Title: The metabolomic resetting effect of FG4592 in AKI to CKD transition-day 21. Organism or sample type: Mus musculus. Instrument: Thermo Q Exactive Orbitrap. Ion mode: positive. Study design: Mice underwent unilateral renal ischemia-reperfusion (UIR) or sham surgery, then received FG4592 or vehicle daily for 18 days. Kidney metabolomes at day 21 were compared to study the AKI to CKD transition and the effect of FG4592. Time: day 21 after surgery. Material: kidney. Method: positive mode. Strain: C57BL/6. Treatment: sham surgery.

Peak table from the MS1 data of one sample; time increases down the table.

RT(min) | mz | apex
12.95 | 555.3 | 4.7e5
12.95 | 466.3 | 4.2e5
12.95 | 991.7 | 2.7e5
12.95 | 465.3 | 2.7e5
12.95 | 179.1 | 2.2e5
12.97 | 102.1 | 2.2e6
12.97 | 98.5 | 1.4e6
12.97 | 401.4 | 9.8e5
12.97 | 90.5 | 9.7e5
12.97 | 784.6 | 9.3e5
12.97 | 262.2 | 9.1e5
12.97 | 89.5 | 8.4e5
12.97 | 228.2 | 8.2e5
12.97 | 187.1 | 3.4e5
12.97 | 134.1 | 2.2e5
12.99 | 302.3 | 2.3e6
12.99 | 205.1 | 2.0e6
12.99 | 336.3 | 8.5e5
12.99 | 120.1 | 7.5e5
12.99 | 274.3 | 6.0e5
12.99 | 140.1 | 5.5e5
12.99 | 395.4 | 5.1e5
12.99 | 146.1 | 4.9e5
12.99 | 107.1 | 4.7e5
12.99 | 139.1 | 2.3e5
13.02 | 409.2 | 3.4e6
13.02 | 526.3 | 1.7e6
13.02 | 166.1 | 1.4e6
13.02 | 398.4 | 1.3e6
13.02 | 228.2 | 8.9e5
13.02 | 128.1 | 8.6e5
13.02 | 391.3 | 8.4e5
13.02 | 130.2 | 2.7e5
13.04 | 273.3 | 1.4e6
13.04 | 109.0 | 7.1e5
13.04 | 241.1 | 6.3e5
13.04 | 570.3 | 5.8e5
13.04 | 116.0 | 5.0e5
13.04 | 197.1 | 3.3e5
13.04 | 466.3 | 3.0e5
13.04 | 84.3 | 2.9e5
13.04 | 818.3 | 2.5e5
13.04 | 122.1 | 2.1e5
13.04 | 406.7 | 2.1e5
13.07 | 339.2 | 3.0e6
13.07 | 132.1 | 2.7e6
13.07 | 114.1 | 9.7e5
13.07 | 779.5 | 8.3e5
13.07 | 120.1 | 7.9e5
13.07 | 150.1 | 5.0e5
13.07 | 91.5 | 5.0e5
13.07 | 312.3 | 4.2e5
13.07 | 197.1 | 4.0e5
13.07 | 154.0 | 2.7e5
13.07 | 485.3 | 2.7e5
13.07 | 157.1 | 2.4e5
13.07 | 182.0 | 2.3e5
13.07 | 100.5 | 2.3e5
13.10 | 282.3 | 3.1e6
13.10 | 102.1 | 1.8e6
13.10 | 84.0 | 1.2e6
13.10 | 297.2 | 7.0e5
13.10 | 319.3 | 5.5e5
13.10 | 205.0 | 4.5e5
13.10 | 167.0 | 4.0e5
13.10 | 143.0 | 3.9e5
13.10 | 167.0 | 3.4e5
13.10 | 139.0 | 3.1e5
13.10 | 117.1 | 2.2e5
13.12 | 313.2 | 3.2e6
13.12 | 111.5 | 1.7e6
13.12 | 183.0 | 1.2e6
13.12 | 314.2 | 6.8e5
13.12 | 277.2 | 6.6e5
13.12 | 99.5 | 5.5e5
13.12 | 112.5 | 5.4e5
13.12 | 168.0 | 5.0e5
13.12 | 324.3 | 4.7e5
13.12 | 146.1 | 3.7e5
13.12 | 818.4 | 2.9e5
13.12 | 237.2 | 2.4e5
13.12 | 220.1 | 2.2e5
13.12 | 389.2 | 2.2e5
13.12 | 165.1 | 2.1e5
13.14 | 156.1 | 2.5e6
13.14 | 398.4 | 9.3e5
13.14 | 89.5 | 7.2e5
13.14 | 301.2 | 6.8e5
13.14 | 512.4 | 5.1e5
13.14 | 140.1 | 5.1e5
13.14 | 183.1 | 3.2e5
13.14 | 174.1 | 3.0e5
13.14 | 242.2 | 2.9e5
13.14 | 98.1 | 2.7e5
13.14 | 206.1 | 2.4e5
13.17 | 159.0 | 1.6e6
13.17 | 526.3 | 1.5e6
13.17 | 639.6 | 1.2e6
13.17 | 128.1 | 7.4e5
13.17 | 132.0 | 6.6e5
